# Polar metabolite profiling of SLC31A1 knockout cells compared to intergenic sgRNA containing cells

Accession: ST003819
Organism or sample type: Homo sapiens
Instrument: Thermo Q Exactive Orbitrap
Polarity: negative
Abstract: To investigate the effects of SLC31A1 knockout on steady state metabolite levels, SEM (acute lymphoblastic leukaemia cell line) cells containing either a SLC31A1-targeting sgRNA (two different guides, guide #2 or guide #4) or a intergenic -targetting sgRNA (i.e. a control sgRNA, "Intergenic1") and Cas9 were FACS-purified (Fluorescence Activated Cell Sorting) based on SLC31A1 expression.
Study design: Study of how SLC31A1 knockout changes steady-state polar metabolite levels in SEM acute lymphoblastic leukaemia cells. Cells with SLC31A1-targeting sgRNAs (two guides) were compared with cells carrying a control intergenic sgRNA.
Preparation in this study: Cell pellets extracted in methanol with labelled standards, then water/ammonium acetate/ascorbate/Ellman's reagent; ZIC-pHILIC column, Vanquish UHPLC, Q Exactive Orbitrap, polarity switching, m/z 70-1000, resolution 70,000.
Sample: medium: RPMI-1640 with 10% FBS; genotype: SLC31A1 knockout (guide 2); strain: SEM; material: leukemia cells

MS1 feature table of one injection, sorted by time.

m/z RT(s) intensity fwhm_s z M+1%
101.004 506 5.1e5 9 - -
353.070 506 3.3e5 14 - -
393.068 506 3.1e5 14 - -
325.058 506 1.7e5 21 - -
77.267 506 1.1e5 7 - -
135.026 507 1.3e6 13 - -
135.037 507 5.8e5 15 - -
135.040 507 2.2e5 6 - -
194.997 507 2.1e5 14 - -
304.048 508 3.4e5 16 - -
278.931 508 1.9e5 7 - -
282.061 508 1.5e5 7 - -
271.067 509 7.5e5 9 - -
295.885 509 7.0e5 14 - -
134.988 509 7.0e5 14 - -
316.991 509 6.7e5 13 - -
321.044 509 5.3e5 10 - -
164.986 509 3.5e5 15 - -
135.073 509 3.4e5 12 - -
380.986 510 9.1e5 15 1 15
134.895 510 8.0e5 24 - -
189.040 510 6.9e5 9 - -
297.883 510 6.3e5 12 - -
331.067 510 6.3e5 12 - -
257.030 510 3.0e5 27 - -
332.043 510 1.9e5 14 - -
138.038 510 1.6e5 9 - -
182.046 510 1.2e5 22 - -
386.090 511 8.8e5 7 1 16
132.868 511 8.4e5 25 - -
249.042 511 7.1e5 10 - -
416.101 511 4.1e5 7 - -
163.032 511 4.1e5 14 - -
136.892 511 3.3e5 9 - -
185.969 511 2.4e5 15 - -
192.989 511 2.2e5 8 - -
161.026 511 2.2e5 15 - -
229.959 511 2.2e5 18 - -
185.009 511 2.0e5 15 - -
220.983 511 1.6e5 17 - -
191.037 511 1.3e5 6 - -
299.880 511 1.2e5 8 - -
200.998 511 1.1e5 27 - -
210.041 511 1.0e5 9 - -
277.037 513 1.5e6 7 1 12
229.035 513 1.2e6 16 1 15
414.085 513 3.8e5 9 - -
351.093 513 3.1e5 13 - -
394.986 513 2.8e5 6 - -
160.842 513 2.6e5 20 - -
185.046 513 2.2e5 6 - -
385.094 513 1.9e5 6 - -
363.074 513 1.7e5 9 - -
141.030 513 1.4e5 6 - -
301.057 513 1.4e5 7 - -
343.052 513 1.4e5 7 - -
322.047 513 1.3e5 8 - -
110.025 513 1.2e5 7 - -
259.977 513 1.1e5 9 - -
383.027 513 1.1e5 13 - -
305.032 514 5.6e5 17 - -
276.041 514 2.8e5 12 - -
255.015 514 2.8e5 8 - -
233.047 514 2.3e5 29 - -
139.040 514 2.2e5 17 - -
198.041 514 1.6e5 14 - -
304.036 514 1.6e5 14 - -
176.986 514 1.5e5 9 - -
391.069 514 1.3e5 7 - -
394.756 514 1.1e5 21 - -
85.029 515 1.5e6 5 1 12
165.029 515 7.5e5 9 - -
246.057 515 4.9e5 15 - -
277.056 515 4.7e5 22 - -
197.977 515 3.6e5 10 - -
165.098 515 2.6e5 12 - -
215.067 515 1.9e5 15 - -
175.025 515 1.4e5 19 - -
126.020 515 1.4e5 30 - -
135.895 515 1.1e5 8 - -
367.974 515 9.8e4 6 - -
99.009 516 1.3e6 6 - -
355.052 516 1.1e6 14 1 13
364.057 516 9.5e5 15 - -
201.052 516 7.8e5 12 - -
187.025 516 7.2e5 12 - -
262.056 516 6.9e5 9 - -
119.035 516 5.9e5 10 - -
259.046 516 4.4e5 19 - -
163.018 516 3.8e5 15 - -
247.046 516 3.5e5 27 - -
179.056 516 3.5e5 8 - -
358.024 516 3.2e5 10 - -
244.046 516 2.7e5 9 - -
164.989 516 2.4e5 43 - -
546.957 516 2.1e5 15 - -
333.063 516 1.9e5 16 - -
197.912 516 1.8e5 37 - -
317.051 516 1.4e5 28 - -
199.025 516 1.4e5 30 - -
